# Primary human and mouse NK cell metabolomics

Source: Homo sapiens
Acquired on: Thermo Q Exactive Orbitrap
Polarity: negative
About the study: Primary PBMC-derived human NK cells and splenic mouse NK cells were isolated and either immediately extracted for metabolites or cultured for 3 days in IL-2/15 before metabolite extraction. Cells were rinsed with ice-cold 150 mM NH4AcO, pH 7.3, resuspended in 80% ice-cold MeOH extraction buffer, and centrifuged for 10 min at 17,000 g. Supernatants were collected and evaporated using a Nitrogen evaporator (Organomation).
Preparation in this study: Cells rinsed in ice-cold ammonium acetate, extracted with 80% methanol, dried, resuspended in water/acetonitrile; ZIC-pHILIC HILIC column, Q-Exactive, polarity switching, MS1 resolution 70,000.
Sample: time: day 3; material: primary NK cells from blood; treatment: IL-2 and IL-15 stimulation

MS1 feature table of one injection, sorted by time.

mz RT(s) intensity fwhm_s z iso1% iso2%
347.986 788 7.7e3 117 - - -
100.002 788 7.0e3 51 - - -
123.043 788 6.8e3 48 - - -
258.902 788 6.3e3 38 - - -
212.949 791 6.7e3 52 - - -
314.897 791 6.5e3 24 - - -
225.933 791 6.5e3 51 - - -
172.975 795 2.5e4 134 - - -
505.986 795 8.6e3 69 - - -
157.960 798 9.2e3 83 - - -
165.942 802 1.3e4 120 - - -
83.993 802 8.5e3 127 - - -
132.898 802 7.3e3 31 - - -
330.007 806 2.3e4 134 - - -
79.955 806 2.3e4 190 - - -
273.036 806 8.4e3 110 - - -
135.893 809 1.5e4 52 - - -
260.928 809 1.2e4 137 - - -
280.872 809 1.2e4 134 - - -
174.973 809 7.7e3 96 - - -
129.999 809 6.8e3 79 - - -
134.893 813 1.3e5 55 - - -
240.869 813 8.0e4 123 - - -
234.871 813 5.0e4 127 - - -
242.871 813 3.7e4 117 - - -
280.903 813 3.6e4 140 - - -
188.953 813 1.8e4 130 - - -
290.015 813 1.3e4 134 - - -
186.932 813 1.3e4 134 - - -
75.993 813 1.2e4 147 - - -
278.926 813 7.6e3 35 - - -
94.982 813 7.6e3 38 - - -
154.049 813 7.3e3 83 - - -
180.924 813 5.8e3 21 - - -
125.096 813 5.4e3 17 - - -
238.869 816 5.5e4 130 - - -
136.890 816 4.6e4 55 - - -
239.870 816 3.2e4 120 - - -
236.869 816 3.0e4 130 - - -
116.931 816 1.5e4 117 - - -
